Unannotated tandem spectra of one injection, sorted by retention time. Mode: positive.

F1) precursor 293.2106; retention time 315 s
#	ProductMz	I
1	105.070	318
2	107.049	237
3	107.086	675
4	109.101	389
5	119.086	382
6	121.101	355
7	125.096	800
8	131.085	278
9	133.101	430
10	135.081	251
11	145.101	267
12	147.117	302
13	149.096	1000
14	151.112	628
15	159.116	244
16	163.112	307
17	177.127	268
18	229.194	184
19	247.205	243
20	257.190	181
21	275.200	871
22	293.210	766

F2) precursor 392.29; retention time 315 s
#	ProductMz	I
1	105.034	61
2	121.028	13
3	149.023	1000
4	150.027	507
5	163.075	122
6	167.034	64
7	168.037	24
8	195.065	19

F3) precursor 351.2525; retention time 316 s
#	ProductMz	I
1	105.070	273
2	107.086	513
3	109.065	119
4	109.101	294
5	113.060	242
6	119.086	225
7	121.101	284
8	125.096	229
9	133.101	490
10	135.117	230
11	147.117	325
12	149.060	176
13	149.132	205
14	151.112	1000
15	161.132	299
16	165.127	138
17	171.117	120
18	231.210	159
19	249.221	183
20	259.206	115
21	277.216	797
22	351.252	120

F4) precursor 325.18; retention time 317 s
#	ProductMz	I
1	110.984	32
2	138.979	309
3	156.990	1000
4	213.052	213

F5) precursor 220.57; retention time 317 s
#	ProductMz	I
1	105.034	1000
2	106.037	31
3	160.991	26
4	179.001	140
5	197.012	660
6	215.022	250

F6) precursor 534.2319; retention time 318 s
#	ProductMz	I
1	105.034	497
2	106.037	62
3	113.060	48
4	149.060	1000
5	163.075	208
6	164.079	51
7	193.086	147
8	197.012	39
9	215.023	11
10	351.143	20
11	503.137	224
12	504.140	214
13	505.142	69

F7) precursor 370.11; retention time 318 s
#	ProductMz	I
1	105.034	1000
2	106.037	36
3	107.086	24
4	109.101	15
5	125.096	13
6	130.979	27
7	147.117	15
8	150.984	16
9	151.112	32
10	152.115	30
11	162.135	18
12	163.075	533
13	164.079	31
14	182.974	20
15	212.984	15
16	235.005	77
17	253.015	125
18	277.215	17
19	278.219	89
20	317.010	25
21	339.031	15
22	357.042	72

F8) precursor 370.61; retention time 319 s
#	ProductMz	I
1	105.034	1000
2	106.037	91
3	130.979	28
4	148.989	14
5	150.984	20
6	151.112	11
7	152.115	13
8	163.075	495
9	164.079	65
10	182.974	17
11	212.984	13
12	235.005	72
13	236.008	13
14	253.016	114
15	254.018	24
16	278.220	28
17	285.009	13
18	311.058	12
19	317.010	23
20	339.031	13
21	357.041	55
22	358.044	17

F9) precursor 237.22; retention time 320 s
#	ProductMz	I
1	107.086	421
2	109.101	561
3	111.081	139
4	111.117	136
5	113.096	122
6	121.101	875
7	123.117	459
8	125.096	72
9	131.086	50
10	135.117	1000
11	137.133	251
12	139.112	65
13	149.132	593
14	151.148	48
15	163.148	336
16	167.143	46
17	177.164	188
18	195.117	68
19	219.089	49
20	219.138	64
21	219.211	900
22	237.221	991

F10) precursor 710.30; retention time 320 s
#	ProductMz	I
1	105.034	336
2	106.037	39
3	107.086	25
4	151.113	25
5	163.075	399
6	164.078	141
7	231.827	18
8	365.135	490
9	366.139	1000
10	367.142	994
11	368.144	580
12	455.442	23

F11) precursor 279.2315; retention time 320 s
#	ProductMz	I
1	107.086	232
2	109.101	1000
3	119.086	106
4	121.101	262
5	123.117	607
6	131.086	217
7	133.101	126
8	135.117	268
9	137.132	427
10	145.101	119
11	147.117	110
12	149.096	103
13	149.132	219
14	151.148	163
15	159.117	182
16	163.112	97
17	163.148	117
18	173.132	359
19	177.127	125
20	187.148	137
21	209.153	104
22	279.232	298

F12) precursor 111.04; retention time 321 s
#	ProductMz	I
1	110.959	60
2	111.044	470
3	111.081	1000
4	111.092	397

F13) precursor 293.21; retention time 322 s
#	ProductMz	I
1	105.070	158
2	107.050	88
3	107.086	195
4	109.101	106
5	119.086	134
6	121.101	96
7	123.081	181
8	131.085	109
9	133.101	172
10	135.081	85
11	137.096	100
12	145.101	108
13	147.117	104
14	149.096	216
15	151.112	364
16	159.116	89
17	163.112	140
18	177.127	108
19	223.132	82
20	247.205	249
21	275.200	395
22	293.209	1000

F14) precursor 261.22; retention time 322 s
#	ProductMz	I
1	105.070	95
2	107.086	255
3	109.102	94
4	117.070	76
5	119.086	119
6	121.101	282
7	131.085	226
8	133.101	124
9	135.117	248
10	145.101	207
11	147.117	143
12	149.023	90
13	149.132	211
14	159.117	147
15	161.132	207
16	163.148	216
17	173.132	240
18	177.164	97
19	187.148	167
20	217.195	101
21	243.210	1000
22	261.221	761

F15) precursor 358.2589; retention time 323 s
#	ProductMz	I
1	105.034	225
2	105.070	231
3	107.086	533
4	109.101	617
5	111.081	169
6	119.086	326
7	121.101	462
8	123.117	246
9	125.096	1000
10	133.101	323
11	135.117	365
12	137.096	180
13	139.112	375
14	147.117	403
15	149.133	214
16	155.106	240
17	161.132	328
18	163.075	186
19	173.117	251
20	189.112	327
21	193.122	276
22	277.216	736

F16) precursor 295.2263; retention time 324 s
#	ProductMz	I
1	105.034	332
2	105.070	200
3	107.086	464
4	109.101	440
5	119.086	263
6	121.101	343
7	125.096	601
8	133.101	361
9	135.117	328
10	137.096	192
11	147.117	292
12	149.133	206
13	151.112	344
14	153.091	166
15	161.132	226
16	165.127	170
17	179.143	146
18	189.112	146
19	197.012	222
20	259.205	195
21	277.216	1000
22	295.227	383

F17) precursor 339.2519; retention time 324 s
#	ProductMz	I
1	105.070	173
2	107.086	449
3	109.065	153
4	109.101	225
5	119.086	171
6	121.101	1000
7	123.117	133
8	125.096	146
9	131.086	260
10	133.101	211
11	135.117	369
12	137.132	146
13	139.112	416
14	147.117	182
15	149.096	268
16	149.132	219
17	167.106	298
18	237.148	164
19	261.221	187
20	303.231	260
21	321.242	591
22	339.251	290

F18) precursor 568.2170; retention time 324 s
#	ProductMz	I
1	105.034	126
2	149.060	1000
3	193.086	133

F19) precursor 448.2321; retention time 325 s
#	ProductMz	I
1	105.034	345
2	149.060	548
3	151.039	22
4	163.075	1000

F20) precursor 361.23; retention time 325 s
#	ProductMz	I
1	105.034	525
2	106.037	254
3	163.075	1000
4	164.079	972
5	361.234	27

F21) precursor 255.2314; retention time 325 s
#	ProductMz	I
1	105.034	232
2	107.086	478
3	109.102	663
4	111.081	319
5	111.117	231
6	115.075	84
7	121.101	809
8	123.117	356
9	125.096	329
10	135.117	1000
11	137.133	115
12	139.111	367
13	141.127	60
14	149.133	819
15	153.127	325
16	163.148	455
17	177.163	195
18	181.160	84
19	195.137	207
20	199.111	68
21	219.210	445
22	237.221	241

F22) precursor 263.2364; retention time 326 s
#	ProductMz	I
1	105.034	99
2	105.070	238
3	107.086	250
4	109.101	617
5	119.086	306
6	121.101	319
7	123.117	347
8	133.101	404
9	135.116	227
10	137.133	113
11	147.116	334
12	149.132	278
13	151.112	165
14	161.132	294
15	163.148	221
16	165.163	145
17	175.148	196
18	179.179	65
19	189.163	154
20	217.195	60
21	245.226	1000
22	263.236	917

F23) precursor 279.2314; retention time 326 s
#	ProductMz	I
1	107.086	238
2	109.101	1000
3	119.086	110
4	121.101	247
5	123.117	594
6	131.086	229
7	133.101	130
8	135.117	275
9	137.132	420
10	145.101	115
11	147.117	123
12	149.023	118
13	149.096	108
14	149.132	218
15	151.148	146
16	159.117	194
17	163.148	110
18	173.132	329
19	177.127	117
20	187.148	149
21	195.137	103
22	279.231	276

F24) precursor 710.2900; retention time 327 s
#	ProductMz	I
1	105.034	275
2	106.037	49
3	163.075	251
4	164.079	88
5	243.099	16
6	244.102	15
7	365.135	532
8	366.139	979
9	367.141	1000
10	368.144	487
11	450.217	17

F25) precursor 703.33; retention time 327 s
#	ProductMz	I
1	105.034	268
2	106.037	51
3	163.075	1000
4	164.079	331

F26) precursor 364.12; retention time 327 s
#	ProductMz	I
1	105.034	1000
2	106.037	179
3	107.039	25
4	111.044	18
5	129.055	27
6	163.075	338
7	164.079	93
8	165.081	52
9	166.083	27
10	182.994	24
11	197.012	64
12	198.015	28
13	201.005	116
14	215.022	17
15	219.015	39
16	229.143	23
17	299.078	18
18	345.060	38

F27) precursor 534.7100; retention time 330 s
#	ProductMz	I
1	105.034	1000
2	106.037	232
3	163.075	705
4	164.079	249
5	165.081	38
6	197.012	88
7	215.022	36
8	301.037	29
9	302.112	31
10	381.100	203
11	382.104	185
12	383.106	79
13	399.111	121
14	400.115	116
15	401.116	62
16	503.137	286
17	504.141	471
18	505.143	329
19	506.144	68
20	507.131	43
21	522.153	28
22	523.154	25

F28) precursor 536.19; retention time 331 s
#	ProductMz	I
1	105.034	1000
2	106.037	163
3	163.075	800
4	164.079	82
5	201.005	39
6	255.001	45
7	316.003	168
8	324.796	40
9	338.301	46
10	356.313	471
11	374.323	44
12	375.700	42
13	385.094	229
14	386.098	58
15	403.104	132
16	404.107	44
17	507.128	274
18	508.132	308
19	509.135	54

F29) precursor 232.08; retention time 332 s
#	ProductMz	I
1	105.034	1000
2	106.037	28
3	160.990	21
4	163.075	79
5	179.001	118
6	197.012	581
7	198.015	17
8	215.022	221

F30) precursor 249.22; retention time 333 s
#	ProductMz	I
1	105.070	181
2	107.086	223
3	109.065	135
4	109.101	254
5	119.086	121
6	121.101	180
7	123.117	150
8	133.101	281
9	135.117	125
10	147.117	107
11	149.132	75
12	150.061	58
13	151.112	864
14	161.096	59
15	161.132	113
16	165.127	227
17	175.148	64
18	179.143	150
19	185.101	111
20	194.106	140
21	231.211	136
22	249.221	1000

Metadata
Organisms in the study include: Homo sapiens, Felis catus
MS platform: qExactive
Sample: extract: 70% methanol swab extract; method: C18 reversed phase, positive mode, QExactive, data-dependent MS/MS
Title: Fermentation Festival Samples GNPS
MassIVE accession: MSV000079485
